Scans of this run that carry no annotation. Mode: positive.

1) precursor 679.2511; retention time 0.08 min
strong (>30%): 365.135 337.104
medium (5-30%): 366.139 338.107
weak (<5%): 367.141 339.114

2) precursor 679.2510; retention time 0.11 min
strong (>30%): 365.136 337.105
medium (5-30%): 366.139 338.106
weak (<5%): 367.141

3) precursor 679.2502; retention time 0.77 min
strong (>30%): 365.136 337.105
medium (5-30%): 366.140 338.107
weak (<5%): 367.142

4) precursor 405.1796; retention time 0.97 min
strong (>30%): 263.080 245.070 235.086 217.075 199.064
medium (5-30%): 246.073 227.059 218.077 200.068 181.052
weak (<5%): 341.164 264.083 149.059 143.108

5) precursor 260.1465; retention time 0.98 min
strong (>30%): 217.075 180.091 171.086
medium (5-30%): 235.083 199.064 191.058 173.049 162.082 151.070 144.062 127.052 125.097 118.048 107.086

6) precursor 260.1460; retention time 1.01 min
strong (>30%): 217.075 180.091 171.086
medium (5-30%): 235.086 199.064 191.059 181.053 173.049 162.081 151.070 144.063 127.052 125.097 118.048

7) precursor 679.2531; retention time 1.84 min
strong (>30%): 365.137 337.106
medium (5-30%): 366.140 338.110
weak (<5%): 367.143 243.099

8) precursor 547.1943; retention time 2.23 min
strong (>30%): 337.105
medium (5-30%): 338.110 233.079
weak (<5%): 365.137 339.113 234.083

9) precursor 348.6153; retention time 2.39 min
strong (>30%): 185.083 154.064 153.056
medium (5-30%): 186.086 170.059 149.063 139.039 125.060 110.037 105.033
weak (<5%): 185.046 181.051 109.029

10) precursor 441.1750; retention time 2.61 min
strong (>30%): 441.174
medium (5-30%): 279.092 275.118 261.066 253.133 252.130 251.126 241.143 233.080 229.076 219.059 202.044 149.063 105.036

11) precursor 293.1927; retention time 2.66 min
strong (>30%): 202.109 145.050 123.117 102.093
medium (5-30%): 228.125 215.024 203.110 197.011 139.041 128.107 105.035 101.023 84.083 81.073

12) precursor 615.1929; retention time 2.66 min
strong (>30%): 337.106
medium (5-30%): 338.110 301.074
weak (<5%): 339.112 279.092

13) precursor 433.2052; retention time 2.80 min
strong (>30%): 433.206
medium (5-30%): 303.083 245.056 233.076 219.073 151.040 149.062 105.035

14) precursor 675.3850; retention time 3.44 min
strong (>30%): 673.346 365.138 337.107 133.087
medium (5-30%): 672.351 366.139 177.114 163.078 155.071 149.061 125.062 111.045 99.044 89.061

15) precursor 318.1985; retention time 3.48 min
strong (>30%): 150.064 149.061 105.036
medium (5-30%): 240.086 193.086 167.071 167.035 151.066 123.045 106.038 99.046 98.976 89.061
weak (<5%): 165.019

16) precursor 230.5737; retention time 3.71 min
strong (>30%): 215.024 197.014 149.061 105.035
medium (5-30%): 216.028 179.003 160.993 150.064 106.039 95.051 77.041
weak (<5%): 198.017 163.029 145.019

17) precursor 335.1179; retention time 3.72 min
strong (>30%): 285.067 267.056 230.072 215.024 197.014 105.035
medium (5-30%): 225.066 207.056 181.040 179.003 163.029 160.993 149.061 145.018

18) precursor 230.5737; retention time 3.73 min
strong (>30%): 215.024 197.014 149.061 105.035
medium (5-30%): 216.028 179.003 163.029 160.993 150.065 106.039 95.051 77.040
weak (<5%): 198.016 145.017

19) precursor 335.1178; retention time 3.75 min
strong (>30%): 285.067 267.056 230.072 215.024 197.014 105.035
medium (5-30%): 225.067 207.056 181.040 179.003 163.029 160.992 149.061 106.038

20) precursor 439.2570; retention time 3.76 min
strong (>30%): 233.080 89.061
medium (5-30%): 177.114 133.087
weak (<5%): 234.082 231.100 230.071 221.141 144.079 124.083 105.035 102.069 87.046 80.057

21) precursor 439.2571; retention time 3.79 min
strong (>30%): 233.080 133.088
medium (5-30%): 177.114 89.061
weak (<5%): 283.029 234.084 231.100 221.139 178.118 149.061 144.079 124.082 102.070 87.046

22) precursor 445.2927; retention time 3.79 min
strong (>30%): 233.080
medium (5-30%): 234.084
weak (<5%): 235.086 233.117 133.087 89.061

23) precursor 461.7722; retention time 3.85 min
strong (>30%): 251.163 249.148 233.080 133.086 89.061
medium (5-30%): 285.067 252.166 234.085 177.113 149.060 124.082 105.033 102.069 73.031

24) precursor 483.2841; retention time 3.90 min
strong (>30%): 177.115 133.088 89.062
medium (5-30%): 481.265 285.067 277.109 275.093 221.142 166.092 146.096 144.079 124.084 102.069 87.047

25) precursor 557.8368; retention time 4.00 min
strong (>30%): 177.114 144.079 133.087 89.062
medium (5-30%): 277.099 221.140 188.105 166.092 155.102 134.091 124.083 102.070
weak (<5%): 535.299 175.098

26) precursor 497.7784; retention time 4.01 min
strong (>30%): 145.051 133.088 89.061
medium (5-30%): 277.098 251.081 246.098 221.139 196.088 177.115 174.075 166.091 144.078 101.024 99.045

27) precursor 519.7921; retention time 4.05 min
strong (>30%): 145.051 133.087 89.062
medium (5-30%): 481.266 233.104 221.141 218.100 196.088 177.114 174.075 166.092 146.054 144.079 99.045

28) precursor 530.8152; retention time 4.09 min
strong (>30%): 145.051 133.088 89.062
medium (5-30%): 525.292 481.267 437.241 233.104 177.114 146.054 144.079 124.082 102.069 99.046
weak (<5%): 87.046

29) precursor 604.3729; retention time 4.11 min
strong (>30%): 177.114 133.087 89.061
medium (5-30%): 601.334 337.108 155.101 146.096 131.072 124.082 111.075 102.069 87.047 80.056 73.031

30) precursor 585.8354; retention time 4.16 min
strong (>30%): 145.052 133.088 89.062
medium (5-30%): 538.306 277.132 233.105 221.142 196.089 188.107 177.115 166.093 146.056 144.080 99.046

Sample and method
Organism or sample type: Homo sapiens
MS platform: maXis
Preparation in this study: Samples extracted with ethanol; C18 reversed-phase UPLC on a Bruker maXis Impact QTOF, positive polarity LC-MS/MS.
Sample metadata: clinical group: healthy late preterm infant; material: feces; method: C18 RP-UPLC maXis Impact positive mode
Keywords: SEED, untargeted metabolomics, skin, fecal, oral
